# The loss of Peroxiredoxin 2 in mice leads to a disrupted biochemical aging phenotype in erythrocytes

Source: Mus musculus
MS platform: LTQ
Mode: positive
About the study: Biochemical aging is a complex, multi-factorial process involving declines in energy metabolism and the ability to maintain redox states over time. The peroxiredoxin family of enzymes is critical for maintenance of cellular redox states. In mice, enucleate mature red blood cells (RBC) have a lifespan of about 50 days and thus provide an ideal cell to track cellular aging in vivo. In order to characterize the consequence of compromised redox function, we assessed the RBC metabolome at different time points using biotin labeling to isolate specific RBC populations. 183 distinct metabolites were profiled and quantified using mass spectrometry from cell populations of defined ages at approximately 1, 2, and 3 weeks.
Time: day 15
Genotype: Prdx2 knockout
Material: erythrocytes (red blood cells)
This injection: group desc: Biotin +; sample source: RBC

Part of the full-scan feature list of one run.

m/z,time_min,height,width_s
870.6,5.85,1.7e4,5
667.5,5.85,1.7e4,3
296.1,5.85,1.7e4,3
882.3,5.85,1.6e4,4
910.4,5.85,1.5e4,3
436.3,5.85,1.5e4,5
439.5,5.85,1.5e4,9
717.4,5.85,1.4e4,3
624.3,5.85,1.3e4,4
322.3,5.85,1.3e4,4
606.4,5.85,1.2e4,5
802.6,5.85,1.2e4,4
482.4,5.85,1.1e4,4
478.0,5.85,1.1e4,2
434.2,5.85,1.0e4,4
539.3,5.85,9.8e3,2
610.2,5.85,9.8e3,6
284.4,5.86,4.4e4,2
623.7,5.86,3.2e4,4
746.4,5.86,2.7e4,6
601.5,5.86,2.2e4,3
267.2,5.86,2.1e4,3
554.4,5.86,1.7e4,2
820.4,5.86,1.7e4,5
357.3,5.86,1.5e4,5
162.0,5.86,1.5e4,4
218.2,5.86,1.4e4,6
878.5,5.86,1.4e4,3
374.1,5.86,1.4e4,2
533.5,5.86,1.2e4,6
747.8,5.86,1.1e4,3
252.1,5.86,1.1e4,5
791.6,5.87,2.2e4,5
435.6,5.87,2.2e4,5
579.5,5.87,1.9e4,2
883.1,5.87,1.8e4,4
603.8,5.87,1.4e4,2
645.3,5.87,1.2e4,2
447.3,5.87,1.2e4,2
581.7,5.87,1.1e4,3
626.4,5.87,1.0e4,4
748.6,5.87,9.6e3,5
172.3,5.87,2.1e4,3
481.9,5.87,2.0e4,2
557.4,5.87,2.0e4,2
838.1,5.87,1.7e4,3
134.2,5.87,1.6e4,2
216.2,5.87,1.4e4,8
912.3,5.87,1.2e4,6
848.4,5.87,1.2e4,5
903.2,5.87,1.1e4,2
453.3,5.87,1.1e4,4
471.4,5.87,1.1e4,3
511.3,5.87,1.0e4,2
816.2,5.88,5.4e4,8
767.6,5.88,4.2e4,2
926.3,5.88,2.9e4,2
466.2,5.88,2.3e4,2
498.2,5.88,1.7e4,3
510.5,5.88,1.6e4,4
470.3,5.88,1.3e4,2
911.4,5.88,1.2e4,3
257.1,5.88,1.1e4,2
272.2,5.88,1.0e4,11
843.8,5.88,9.8e3,3
180.2,5.89,7.2e4,4
408.9,5.89,3.5e4,3
815.4,5.89,2.3e4,4
449.3,5.89,1.9e4,2
422.2,5.89,1.5e4,2
449.9,5.89,7.3e4,2
926.7,5.89,4.8e4,3
803.0,5.89,4.7e4,3
796.7,5.89,4.6e4,2
406.3,5.89,4.1e4,2
766.5,5.89,2.2e4,7
888.0,5.89,1.4e4,6
902.9,5.89,1.1e4,3
408.5,5.90,5.1e4,3
798.6,5.90,2.8e4,3
870.1,5.90,2.4e4,3
404.9,5.90,1.2e4,2
520.1,5.90,9.7e3,2
450.0,5.91,5.0e4,4
491.6,5.91,1.7e4,4
827.7,5.91,3.5e4,3
826.6,5.91,2.3e4,1
860.3,5.91,2.3e4,4
454.2,5.91,1.4e4,2
843.4,5.91,1.3e4,3
928.9,5.91,1.3e4,3
777.6,5.92,2.7e4,4
388.2,5.92,2.3e4,3
778.3,5.92,1.9e4,4
947.6,5.92,1.0e4,6
955.0,5.93,1.4e4,3
237.3,5.93,1.2e4,4
778.6,5.94,1.8e4,4
955.9,5.94,1.4e4,3
336.5,5.95,1.9e4,3
795.7,5.95,1.7e4,3
947.0,5.95,1.2e4,2
367.2,5.95,1.4e4,2
293.2,5.95,1.3e4,3
749.7,5.95,1.2e4,2
776.1,5.95,1.0e4,3
431.4,5.96,3.8e4,2
824.5,5.96,2.7e4,2
822.4,5.96,2.4e4,3
838.5,5.96,1.8e4,4
212.2,5.96,1.7e4,4
375.4,5.96,1.4e4,2
447.4,5.96,1.4e4,2
192.2,5.96,1.3e4,5
793.6,5.96,1.2e4,4
774.3,5.96,1.2e4,2
704.7,5.96,1.1e4,3
321.3,5.96,1.1e4,3
850.4,5.96,1.0e4,4
643.1,5.96,1.0e4,2
228.2,5.96,1.0e4,3
157.2,5.97,7.1e4,3
816.7,5.97,4.6e4,9
796.5,5.97,4.6e4,4
234.1,5.97,3.5e4,2
836.5,5.97,3.4e4,2
484.3,5.97,1.7e4,2
542.2,5.97,1.5e4,2
984.8,5.97,1.5e4,3
926.2,5.97,1.4e4,2
330.0,5.97,1.3e4,2
235.2,5.97,1.3e4,2
435.3,5.97,1.2e4,3
240.2,5.97,1.2e4,2
290.2,5.97,1.2e4,2
302.2,5.97,1.1e4,3
656.6,5.97,1.1e4,3
309.2,5.97,1.1e4,4
379.1,5.97,1.1e4,4
116.2,5.97,9.8e3,3
876.2,5.97,9.7e3,3
149.0,5.97,5.0e4,15
338.3,5.97,2.8e4,3
716.3,5.97,2.4e4,4
449.9,5.97,1.9e4,2
191.2,5.97,1.7e4,3
273.2,5.97,1.6e4,1
434.5,5.97,1.5e4,7
727.5,5.97,1.3e4,3
254.0,5.97,1.2e4,1
270.1,5.97,1.2e4,5
415.3,5.97,1.2e4,4
264.2,5.97,1.0e4,2
242.1,5.97,9.8e3,3
662.9,5.98,3.4e4,2
336.8,5.98,2.6e4,4
551.0,5.98,2.5e4,5
842.5,5.98,1.6e4,8
104.3,5.98,1.5e4,3
420.2,5.98,1.4e4,2
225.2,5.98,1.2e4,3
428.5,5.98,1.1e4,3
799.5,5.98,1.1e4,13
925.5,5.98,1.0e4,3
892.4,5.98,9.6e3,3
823.4,5.99,4.9e4,3
835.6,5.99,4.7e4,9
427.2,5.99,3.1e4,5
840.7,5.99,2.7e4,2
525.3,5.99,1.9e4,3
765.9,5.99,1.7e4,5
429.3,5.99,1.6e4,3
832.9,5.99,1.5e4,4
822.0,5.99,1.4e4,4
877.4,5.99,1.1e4,4
820.6,6.00,5.2e4,4
468.1,6.00,4.6e4,3
817.6,6.00,3.7e4,6
730.4,6.00,3.4e4,3
766.7,6.00,2.1e4,3
482.3,6.00,1.6e4,1
606.8,6.00,1.5e4,3
470.3,6.00,1.4e4,2
526.3,6.00,1.4e4,4
719.6,6.00,1.3e4,4
625.6,6.00,1.3e4,4
652.3,6.00,1.2e4,3
695.2,6.00,1.2e4,3
905.1,6.00,1.2e4,5
773.4,6.00,1.2e4,6
331.2,6.00,1.2e4,4
818.7,6.00,5.0e4,3
790.6,6.00,4.4e4,2
496.9,6.00,3.7e4,2
524.7,6.00,3.2e4,3
748.6,6.00,3.2e4,4
750.5,6.00,2.2e4,3
844.5,6.00,1.6e4,3
756.7,6.00,1.4e4,2
404.4,6.00,1.0e4,8
